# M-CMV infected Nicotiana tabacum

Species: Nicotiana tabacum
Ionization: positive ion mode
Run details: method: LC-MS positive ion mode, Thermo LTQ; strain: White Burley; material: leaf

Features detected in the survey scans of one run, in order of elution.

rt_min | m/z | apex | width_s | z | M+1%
2.12 | 250.2 | 3.0e5 | 2 | 1 | 17
2.14 | 448.4 | 1.4e5 | 2 | 1 | 28
2.14 | 155.2 | 7.8e4 | 2 | 1 | 15
2.15 | 252.0 | 1.1e5 | 2 | 1 | 29
2.19 | 319.3 | 4.9e5 | 2 | 1 | 20
2.19 | 96.1 | 1.8e5 | 13 | - | -
2.21 | 161.0 | 4.6e5 | 2 | 1 | 13
2.23 | 298.2 | 7.9e4 | 2 | 1 | 11
2.24 | 210.1 | 8.0e6 | 2 | 1 | 13
2.24 | 419.1 | 1.8e6 | 2 | 1 | 22
2.24 | 515.2 | 1.2e5 | 2 | 1 | 30
2.25 | 209.2 | 7.1e5 | 2 | - | -
2.25 | 418.5 | 2.8e5 | 2 | - | -
2.27 | 205.1 | 1.4e6 | 2 | 1 | 13
2.27 | 95.6 | 9.1e4 | 13 | - | -
2.27 | 409.0 | 7.8e4 | 2 | 1 | 23
2.28 | 316.3 | 3.9e5 | 2 | 1 | 16
2.28 | 726.5 | 8.2e4 | 3 | 1 | 42
2.30 | 295.2 | 1.0e5 | 3 | - | -
2.30 | 442.0 | 9.4e4 | 3 | 1 | 12
2.32 | 96.2 | 2.1e5 | 10 | - | -
2.33 | 130.1 | 2.0e6 | 2 | 1 | 9
2.33 | 726.6 | 1.3e5 | 2 | 1 | 32
2.35 | 231.3 | 8.0e4 | 2 | - | -
2.35 | 342.2 | 8.0e4 | 2 | 1 | 19
2.37 | 318.1 | 1.7e5 | 2 | 1 | 15
2.42 | 564.5 | 8.0e4 | 2 | 1 | 37
2.46 | 568.4 | 8.3e4 | 3 | 1 | 27
2.47 | 564.5 | 1.9e5 | 2 | 1 | 27
2.53 | 114.0 | 3.0e5 | 2 | 1 | 12
2.56 | 95.6 | 8.2e4 | 7 | - | -
2.62 | 197.1 | 6.5e5 | 2 | - | -
2.62 | 198.1 | 2.2e5 | 2 | - | -
2.62 | 195.9 | 1.2e5 | 22 | - | -
2.62 | 404.1 | 3.5e5 | 2 | 1 | 19
2.62 | 409.3 | 8.7e4 | 2 | 1 | 22
2.63 | 403.9 | 2.7e5 | 3 | 1 | 25
2.64 | 170.1 | 7.5e5 | 2 | 1 | 14
2.64 | 187.1 | 2.6e5 | 2 | 1 | 17
2.64 | 359.3 | 1.4e5 | 3 | - | -
2.64 | 284.1 | 1.2e5 | 2 | 1 | 20
2.64 | 291.2 | 9.9e4 | 2 | - | -
2.64 | 169.1 | 2.9e6 | 2 | - | -
2.64 | 168.3 | 4.5e5 | 2 | - | -
2.64 | 191.1 | 2.9e5 | 2 | - | -
2.65 | 324.2 | 8.6e4 | 2 | 1 | 18
2.66 | 185.1 | 1.0e7 | 2 | 1 | 10
2.66 | 207.1 | 1.0e6 | 2 | 1 | 10
2.66 | 391.1 | 8.1e5 | 2 | 1 | 17
2.66 | 368.5 | 5.0e5 | 3 | - | -
2.66 | 459.4 | 1.9e5 | 2 | 1 | 20
2.66 | 454.2 | 1.1e5 | 2 | 1 | 35
2.67 | 369.0 | 1.7e6 | 2 | 1 | 19
2.67 | 201.9 | 5.0e5 | 2 | - | -
2.67 | 390.2 | 1.7e5 | 1 | - | -
2.67 | 623.1 | 1.1e5 | 2 | 1 | 33
2.67 | 606.1 | 9.0e4 | 2 | 1 | 49
2.70 | 96.1 | 1.9e5 | 6 | - | -
2.73 | 344.3 | 9.2e4 | 2 | 1 | 17
2.74 | 457.4 | 1.3e5 | 2 | 1 | 26
2.77 | 200.1 | 2.5e7 | 2 | 1 | 11
2.77 | 202.0 | 7.9e6 | 2 | 1 | 10
2.77 | 398.9 | 6.9e5 | 2 | 1 | 26
2.77 | 400.9 | 4.3e5 | 2 | 1 | 21
2.77 | 222.1 | 1.6e5 | 2 | 1 | 16
2.77 | 331.2 | 1.4e5 | 2 | 1 | 11
2.77 | 478.0 | 1.3e5 | 2 | 1 | 29
2.77 | 851.8 | 8.6e4 | 2 | 1 | 46
2.77 | 398.2 | 8.2e4 | 2 | - | -
2.77 | 508.0 | 7.9e4 | 2 | - | -
2.78 | 419.3 | 8.0e4 | 2 | 1 | 41
2.82 | 406.1 | 1.0e5 | 2 | 1 | 25
2.83 | 370.1 | 1.3e5 | 2 | 1 | 20
2.83 | 169.1 | 1.2e5 | 4 | - | -
2.84 | 312.1 | 1.4e5 | 2 | 1 | 21
2.86 | 420.2 | 4.4e5 | 2 | 1 | 22
2.86 | 425.3 | 1.3e5 | 2 | 1 | 23
2.86 | 219.2 | 8.6e4 | 2 | 1 | 20
2.87 | 188.1 | 8.8e4 | 2 | - | -
2.88 | 288.2 | 6.6e5 | 2 | 1 | 14
2.88 | 293.2 | 1.5e5 | 2 | 1 | 15
2.89 | 388.4 | 8.2e4 | 2 | 1 | 28
2.90 | 700.2 | 8.6e4 | 2 | 1 | 34
2.91 | 312.2 | 1.5e5 | 2 | 1 | 22
2.92 | 217.2 | 2.3e5 | 2 | 1 | 20
2.93 | 102.1 | 1.3e5 | 125 | - | -
2.93 | 304.1 | 9.3e4 | 27 | - | -
2.96 | 758.5 | 1.7e5 | 3 | 1 | 32
2.96 | 377.3 | 2.1e5 | 2 | 1 | 19
2.98 | 488.0 | 8.2e4 | 3 | - | -
2.98 | 244.1 | 6.6e6 | 2 | 1 | 12
2.98 | 246.1 | 6.3e6 | 2 | 1 | 10
2.98 | 488.8 | 2.4e5 | 2 | - | -
2.98 | 486.8 | 1.5e5 | 2 | - | -
2.98 | 490.8 | 1.4e5 | 2 | 1 | 26
2.98 | 268.1 | 8.9e4 | 2 | 1 | 16
2.98 | 266.1 | 8.7e4 | 2 | 1 | 20
3.00 | 231.1 | 1.1e5 | 2 | 1 | 16
3.01 | 387.1 | 9.5e4 | 2 | - | -
3.03 | 197.1 | 4.1e5 | 2 | - | -
3.03 | 198.1 | 1.5e5 | 3 | - | -
3.03 | 196.0 | 4.0e5 | 2 | - | -
3.03 | 432.3 | 9.1e4 | 2 | 1 | 30
3.05 | 406.1 | 2.3e5 | 2 | 1 | 26
3.05 | 411.4 | 1.0e5 | 2 | 1 | 28
3.06 | 96.1 | 3.1e5 | 17 | - | -
3.08 | 370.2 | 2.2e5 | 2 | 1 | 19
3.11 | 201.2 | 2.4e5 | 2 | 1 | 20
3.11 | 596.4 | 1.7e5 | 3 | 1 | 34
3.14 | 238.3 | 1.0e5 | 2 | 1 | 23
3.16 | 537.1 | 2.6e5 | 2 | 1 | 35
3.19 | 400.2 | 8.9e4 | 2 | 1 | 34
3.21 | 688.3 | 1.1e5 | 2 | 1 | 44
3.22 | 234.1 | 7.7e6 | 2 | 1 | 12
3.22 | 217.2 | 1.3e6 | 2 | 1 | 11
3.22 | 455.1 | 4.7e5 | 2 | 1 | 18
3.22 | 239.1 | 3.1e5 | 2 | 1 | 14
3.22 | 704.2 | 1.7e5 | 2 | 1 | 35
3.25 | 188.2 | 2.2e5 | 2 | - | -
3.25 | 210.1 | 8.3e4 | 2 | 1 | 22
3.27 | 266.1 | 5.7e5 | 2 | 1 | 13
3.27 | 271.2 | 1.4e5 | 2 | 1 | 13
3.28 | 540.2 | 8.6e4 | 2 | 1 | 30
3.29 | 236.1 | 6.5e5 | 2 | 1 | 13
3.30 | 644.2 | 3.8e5 | 2 | 1 | 33
3.30 | 649.5 | 2.0e5 | 2 | 1 | 31
3.32 | 225.0 | 9.6e4 | 2 | - | -
3.33 | 321.1 | 2.2e5 | 2 | 1 | 18
3.33 | 343.2 | 9.2e4 | 2 | 1 | 30
3.34 | 688.4 | 1.3e5 | 2 | 1 | 35
3.35 | 704.1 | 1.5e5 | 2 | 1 | 33
3.37 | 642.2 | 1.6e5 | 2 | 1 | 24
3.37 | 647.5 | 1.2e5 | 2 | 1 | 28
3.38 | 837.7 | 9.8e4 | 4 | 1 | 49
3.39 | 321.1 | 1.2e5 | 2 | - | -
3.44 | 298.1 | 1.6e5 | 2 | 1 | 21
3.45 | 151.1 | 9.8e5 | 2 | 1 | 17
3.46 | 150.2 | 1.1e5 | 2 | - | -
3.46 | 197.2 | 3.1e5 | 2 | - | -
3.46 | 214.0 | 9.9e4 | 2 | - | -
3.48 | 95.5 | 8.6e4 | 7 | - | -
3.49 | 482.2 | 4.0e5 | 2 | 1 | 26
3.49 | 487.5 | 3.1e5 | 2 | 1 | 26
3.52 | 389.3 | 6.2e5 | 2 | - | -
3.52 | 390.3 | 3.1e5 | 2 | 1 | 31
3.53 | 305.2 | 8.8e4 | 2 | - | -
3.54 | 218.3 | 4.9e5 | 2 | 1 | 14
3.56 | 485.5 | 2.8e5 | 2 | 1 | 24
3.56 | 480.2 | 1.8e5 | 2 | 1 | 28
3.58 | 166.2 | 7.9e4 | 2 | - | -
3.59 | 199.1 | 4.5e6 | 2 | 1 | 17
3.59 | 517.4 | 1.4e5 | 2 | - | -
3.60 | 181.1 | 5.2e6 | 2 | - | -
3.60 | 203.1 | 3.9e6 | 2 | - | -
3.60 | 182.2 | 1.5e6 | 2 | 1 | 18
3.60 | 204.1 | 1.2e6 | 2 | 1 | 15
3.60 | 383.1 | 4.0e5 | 2 | - | -
3.60 | 384.0 | 2.5e5 | 2 | 1 | 26
3.60 | 377.8 | 1.4e5 | 2 | - | -
3.60 | 382.4 | 9.4e4 | 2 | - | -
3.60 | 446.1 | 7.7e4 | 3 | - | -
3.60 | 198.0 | 1.5e7 | 3 | - | -
3.60 | 180.2 | 1.4e6 | 2 | - | -
3.60 | 179.2 | 2.0e5 | 2 | - | -
3.60 | 136.1 | 1.2e5 | 4 | 1 | 18
3.61 | 135.1 | 4.3e5 | 3 | - | -
3.61 | 262.4 | 2.8e5 | 2 | 1 | 17
3.61 | 151.1 | 1.8e5 | 4 | - | -
3.62 | 487.4 | 1.2e5 | 2 | 1 | 26
3.62 | 134.2 | 8.7e4 | 2 | - | -
3.62 | 482.3 | 7.9e4 | 2 | 1 | 30
3.64 | 700.3 | 1.3e5 | 2 | 1 | 44
3.66 | 322.2 | 8.7e4 | 2 | 1 | 20
3.68 | 519.3 | 1.2e5 | 2 | 1 | 33
3.69 | 485.4 | 9.3e4 | 2 | 1 | 27
3.69 | 823.3 | 1.4e5 | 2 | 1 | 43
3.74 | 371.1 | 3.0e5 | 2 | 1 | 23
3.74 | 393.4 | 1.8e5 | 2 | 1 | 25
3.74 | 523.4 | 1.6e5 | 2 | 1 | 44
3.74 | 95.6 | 1.0e5 | 4 | - | -
3.75 | 522.5 | 2.1e5 | 2 | - | -
3.77 | 839.4 | 1.4e5 | 2 | 1 | 57
3.80 | 280.2 | 1.5e5 | 2 | 1 | 18
3.81 | 316.1 | 1.8e5 | 2 | 1 | 18
3.81 | 321.3 | 9.9e4 | 2 | 1 | 22
3.83 | 151.1 | 1.5e5 | 3 | - | -
3.83 | 150.1 | 4.6e5 | 2 | - | -
3.84 | 180.1 | 2.3e5 | 2 | - | -
3.85 | 96.1 | 3.1e5 | 4 | - | -
3.86 | 254.1 | 1.1e5 | 2 | 1 | 17
3.89 | 821.2 | 1.5e5 | 2 | 1 | 57
3.89 | 823.2 | 7.7e4 | 3 | - | -
3.91 | 457.2 | 1.8e5 | 2 | 1 | 18
3.91 | 479.4 | 7.8e4 | 2 | 1 | 33
3.91 | 395.4 | 8.6e4 | 2 | 1 | 21
3.91 | 373.2 | 8.4e4 | 2 | 1 | 29
3.92 | 194.1 | 1.7e5 | 2 | - | -
3.92 | 171.2 | 9.6e4 | 2 | - | -
3.93 | 228.0 | 8.0e4 | 2 | - | -
3.94 | 319.1 | 9.2e4 | 2 | 1 | 21
3.96 | 96.1 | 3.2e5 | 3 | - | -
3.96 | 206.1 | 1.4e5 | 2 | - | -
3.99 | 195.9 | 1.0e5 | 17 | - | -
3.99 | 301.2 | 2.3e5 | 2 | - | -
3.99 | 302.3 | 9.8e4 | 2 | - | -
3.99 | 325.3 | 8.3e4 | 2 | 1 | 35
3.99 | 626.2 | 8.3e4 | 3 | 1 | 48
3.99 | 319.2 | 7.7e4 | 2 | - | -
4.00 | 324.3 | 1.6e5 | 2 | - | -
4.00 | 300.3 | 1.1e5 | 2 | - | -
4.01 | 195.1 | 1.5e5 | 3 | - | -
4.01 | 190.1 | 2.0e5 | 3 | 1 | 16
4.01 | 172.2 | 1.9e5 | 3 | - | -
4.01 | 227.2 | 1.3e5 | 3 | - | -
4.01 | 222.0 | 1.2e5 | 3 | - | -
4.01 | 204.1 | 9.8e4 | 3 | - | -
4.01 | 173.1 | 9.8e4 | 3 | - | -
4.05 | 246.1 | 1.9e5 | 2 | 1 | 13
4.07 | 823.3 | 7.3e5 | 2 | 1 | 51
4.07 | 845.6 | 2.6e5 | 2 | 1 | 52
4.07 | 822.6 | 1.7e5 | 2 | - | -
4.11 | 181.1 | 3.9e5 | 3 | - | -
4.12 | 821.3 | 8.0e5 | 2 | 1 | 54
4.12 | 843.5 | 2.1e5 | 2 | 1 | 46
4.12 | 838.2 | 2.0e5 | 3 | 1 | 51
4.12 | 244.1 | 1.5e5 | 2 | 1 | 15
4.14 | 191.1 | 9.6e4 | 2 | 1 | 20
4.16 | 591.2 | 1.1e5 | 2 | 1 | 48
4.17 | 278.3 | 6.1e6 | 2 | 1 | 24
4.17 | 209.2 | 2.7e5 | 2 | 1 | 16
4.19 | 96.7 | 1.3e6 | 90 | - | -
4.20 | 348.2 | 1.2e5 | 2 | 1 | 23
4.20 | 483.1 | 1.2e5 | 3 | 1 | 36
4.21 | 407.3 | 8.3e4 | 2 | 1 | 21
4.22 | 342.3 | 1.6e5 | 2 | 1 | 25
4.22 | 212.0 | 1.3e6 | 2 | 1 | 24
4.22 | 195.2 | 2.0e5 | 2 | - | -
4.25 | 806.6 | 1.0e5 | 3 | - | -
4.25 | 309.2 | 8.4e4 | 2 | 1 | 23
4.27 | 95.9 | 2.4e5 | 9 | - | -
4.28 | 455.4 | 4.8e5 | 2 | 1 | 25
4.29 | 450.4 | 6.7e5 | 3 | 1 | 25
4.29 | 246.3 | 1.9e5 | 2 | 1 | 18
4.29 | 954.6 | 7.9e4 | 2 | 1 | 85
4.30 | 669.5 | 1.5e5 | 2 | 1 | 39
4.31 | 664.4 | 1.2e5 | 3 | 1 | 53
4.31 | 290.4 | 8.6e4 | 2 | 1 | 19
4.32 | 318.1 | 1.6e5 | 2 | 1 | 22
4.32 | 323.3 | 7.7e4 | 2 | 1 | 27
4.34 | 667.5 | 1.7e5 | 2 | 1 | 38
4.34 | 359.3 | 1.2e5 | 2 | 1 | 33
4.34 | 662.3 | 1.0e5 | 2 | 1 | 33
4.37 | 372.1 | 9.7e4 | 2 | 1 | 23
4.39 | 665.5 | 9.3e4 | 2 | 1 | 40
4.43 | 358.4 | 1.8e5 | 2 | 1 | 32
4.45 | 807.5 | 2.0e6 | 2 | 1 | 45
4.45 | 829.6 | 5.9e5 | 2 | 1 | 44
4.48 | 954.5 | 1.1e5 | 2 | 1 | 86
4.51 | 291.1 | 1.4e5 | 2 | 1 | 20
4.51 | 854.4 | 1.3e5 | 1 | 1 | 41
4.51 | 305.3 | 1.0e5 | 2 | 1 | 27
4.51 | 363.4 | 1.0e5 | 2 | 1 | 24
4.51 | 859.7 | 8.4e4 | 2 | 1 | 47
4.52 | 372.4 | 1.3e5 | 2 | 1 | 36
4.54 | 403.3 | 1.3e5 | 2 | 1 | 26
4.56 | 374.2 | 9.2e4 | 2 | 1 | 24
4.57 | 470.3 | 1.5e6 | 2 | 1 | 24
4.57 | 475.4 | 5.2e5 | 2 | 1 | 23
4.58 | 394.3 | 2.8e5 | 2 | 1 | 24
4.58 | 399.3 | 1.2e5 | 2 | 1 | 20
4.61 | 96.0 | 3.1e5 | 6 | - | -
4.61 | 805.4 | 4.3e5 | 2 | 1 | 34
4.61 | 827.6 | 1.1e5 | 2 | 1 | 52
4.62 | 226.1 | 6.7e6 | 2 | - | -
4.62 | 227.1 | 2.0e6 | 2 | 1 | 14
4.62 | 209.2 | 9.4e5 | 2 | - | -
4.62 | 208.2 | 5.5e5 | 2 | - | -
4.62 | 231.1 | 3.4e5 | 2 | - | -
4.62 | 210.2 | 2.6e5 | 2 | 1 | 17
4.62 | 207.3 | 1.1e5 | 2 | - | -
4.62 | 232.2 | 9.8e4 | 2 | 1 | 17
4.63 | 225.4 | 1.6e6 | 2 | - | -
4.64 | 490.2 | 5.3e5 | 2 | 1 | 32
4.64 | 495.3 | 1.3e5 | 2 | 1 | 23
4.65 | 95.7 | 1.9e5 | 3 | - | -
4.65 | 390.2 | 9.8e4 | 2 | - | -
4.65 | 389.2 | 7.7e4 | 2 | - | -
4.66 | 502.2 | 3.1e5 | 2 | 1 | 28
4.66 | 697.6 | 2.9e5 | 2 | 1 | 36
4.66 | 692.3 | 2.9e5 | 2 | 1 | 34
4.66 | 507.5 | 1.6e5 | 2 | 1 | 27
4.67 | 331.1 | 2.0e5 | 2 | - | -
4.67 | 315.3 | 1.4e5 | 2 | 1 | 32
4.67 | 332.1 | 1.3e5 | 2 | 1 | 31
4.68 | 314.2 | 2.6e5 | 2 | - | -
4.68 | 330.4 | 1.1e5 | 2 | - | -
4.68 | 336.3 | 9.7e4 | 2 | - | -
4.69 | 96.0 | 3.4e5 | 3 | - | -
4.69 | 729.6 | 1.2e5 | 2 | 1 | 43
4.69 | 724.4 | 8.3e4 | 2 | 1 | 45
4.70 | 695.6 | 2.1e5 | 2 | 1 | 36
4.70 | 690.4 | 1.4e5 | 3 | 1 | 33
4.71 | 235.2 | 9.2e4 | 2 | 1 | 25
4.72 | 727.6 | 8.8e4 | 3 | 1 | 38
4.73 | 693.6 | 9.5e4 | 2 | 1 | 40
4.75 | 507.6 | 4.1e5 | 2 | 1 | 26
4.75 | 502.2 | 3.3e5 | 2 | 1 | 31
4.75 | 287.2 | 8.7e4 | 2 | - | -
4.76 | 805.4 | 1.0e6 | 2 | 1 | 41
4.76 | 827.6 | 2.1e5 | 2 | 1 | 54
4.78 | 274.4 | 1.3e6 | 2 | 1 | 20
4.78 | 318.4 | 3.4e5 | 2 | 1 | 21
4.81 | 926.5 | 8.7e4 | 3 | 1 | 76
4.81 | 695.5 | 8.3e4 | 3 | - | -
4.82 | 927.0 | 8.4e4 | 3 | - | -
4.83 | 346.2 | 1.5e6 | 2 | 1 | 21
4.83 | 351.3 | 5.9e5 | 2 | 1 | 17
4.83 | 230.4 | 1.9e5 | 2 | 1 | 19
4.83 | 158.1 | 1.2e5 | 2 | - | -
4.83 | 345.6 | 7.9e4 | 3 | - | -
4.85 | 244.2 | 3.3e5 | 2 | 1 | 24
4.85 | 266.2 | 1.1e5 | 2 | 1 | 22
4.85 | 240.2 | 8.6e4 | 2 | 1 | 15
4.85 | 290.5 | 7.9e4 | 1 | - | -
4.85 | 186.3 | 7.5e5 | 2 | 1 | 14
4.86 | 464.3 | 1.1e5 | 2 | 1 | 23
4.86 | 469.4 | 8.5e4 | 2 | 1 | 30
4.88 | 228.2 | 2.5e5 | 2 | 1 | 19
4.88 | 282.3 | 1.3e5 | 2 | 1 | 23
4.92 | 96.1 | 4.4e5 | 11 | - | -
4.92 | 345.4 | 1.5e5 | 2 | - | -
4.92 | 288.4 | 8.0e4 | 2 | - | -
4.92 | 287.3 | 1.9e5 | 2 | - | -
4.94 | 393.5 | 5.1e5 | 3 | 1 | 24
4.94 | 388.0 | 2.0e5 | 3 | 1 | 19
4.94 | 303.3 | 1.8e5 | 3 | - | -
4.95 | 291.3 | 2.7e5 | 2 | 1 | 18
4.95 | 197.1 | 8.7e4 | 3 | - | -
4.96 | 348.2 | 5.9e5 | 2 | 1 | 18
4.96 | 404.1 | 3.2e5 | 2 | 1 | 25
4.96 | 353.4 | 2.2e5 | 2 | - | -
4.96 | 354.3 | 8.8e4 | 3 | 1 | 30
4.96 | 225.2 | 2.7e5 | 2 | 1 | 24
4.96 | 599.6 | 1.4e5 | 2 | 1 | 43
4.96 | 734.3 | 9.9e4 | 2 | 1 | 50
4.96 | 356.2 | 9.5e4 | 3 | - | -
4.96 | 371.3 | 8.8e4 | 2 | - | -
4.97 | 302.4 | 3.3e5 | 2 | - | -
4.97 | 919.9 | 1.2e5 | 2 | 1 | 63
4.97 | 346.4 | 1.1e5 | 2 | - | -
4.98 | 887.9 | 1.9e5 | 2 | 1 | 47
4.98 | 95.6 | 1.6e5 | 6 | - | -
4.99 | 876.8 | 8.3e4 | 2 | - | -
5.00 | 507.6 | 1.1e5 | 2 | 1 | 25
5.00 | 502.2 | 1.0e5 | 2 | 1 | 38
5.00 | 316.4 | 1.3e5 | 2 | - | -
5.01 | 995.7 | 4.0e5 | 2 | 1 | 57
5.02 | 992.1 | 8.5e4 | 4 | - | -
5.03 | 361.4 | 2.2e5 | 3 | 1 | 31
5.03 | 287.3 | 1.5e5 | 3 | - | -
5.03 | 318.5 | 1.4e5 | 3 | 1 | 23
5.03 | 345.4 | 1.4e5 | 3 | - | -
5.03 | 826.6 | 1.0e5 | 3 | 1 | 22
5.03 | 824.8 | 9.2e4 | 2 | - | -
5.03 | 825.8 | 7.9e4 | 3 | - | -
5.04 | 356.2 | 2.5e5 | 3 | 1 | 24
5.04 | 840.8 | 1.5e5 | 2 | 1 | 51
5.05 | 284.5 | 3.1e5 | 3 | 1 | 24
5.05 | 311.3 | 1.5e5 | 2 | 1 | 27
5.05 | 317.5 | 9.2e4 | 2 | - | -
5.05 | 374.6 | 8.7e4 | 1 | 1 | 35
5.05 | 330.5 | 5.2e5 | 2 | 1 | 23
5.05 | 991.0 | 4.4e5 | 2 | - | -
5.05 | 812.7 | 1.2e5 | 2 | 1 | 55
5.05 | 792.8 | 1.2e5 | 2 | - | -
5.05 | 814.9 | 1.1e5 | 2 | 1 | 73
5.05 | 846.7 | 8.9e4 | 2 | 1 | 64
5.06 | 432.2 | 7.8e4 | 1 | - | -
5.07 | 643.5 | 1.2e5 | 2 | 1 | 39
5.07 | 328.3 | 1.1e5 | 3 | 1 | 26
5.08 | 840.7 | 1.2e5 | 2 | - | -
5.08 | 275.3 | 3.9e5 | 2 | 1 | 20
5.08 | 631.5 | 3.6e5 | 2 | 1 | 36
5.08 | 626.2 | 3.3e5 | 2 | 1 | 34
5.09 | 567.5 | 2.0e5 | 2 | 1 | 56
5.09 | 659.5 | 1.1e5 | 2 | 1 | 27
5.11 | 358.6 | 1.4e5 | 2 | 1 | 36
5.11 | 715.6 | 8.5e4 | 2 | 1 | 47
5.12 | 332.2 | 2.8e5 | 1 | 1 | 28
5.12 | 337.3 | 1.7e5 | 2 | - | -
5.12 | 287.3 | 1.6e5 | 3 | - | -
5.12 | 294.2 | 8.4e4 | 1 | - | -
5.13 | 432.1 | 4.2e6 | 2 | 1 | 26
5.13 | 437.4 | 7.9e5 | 2 | 1 | 24
5.13 | 851.1 | 4.6e5 | 2 | 1 | 57
5.13 | 845.9 | 4.1e5 | 1 | - | -
5.13 | 415.4 | 1.1e5 | 2 | 1 | 25
5.13 | 850.4 | 8.6e4 | 2 | - | -
5.14 | 759.1 | 1.9e5 | 2 | 1 | 37
5.14 | 248.1 | 8.9e4 | 2 | - | -
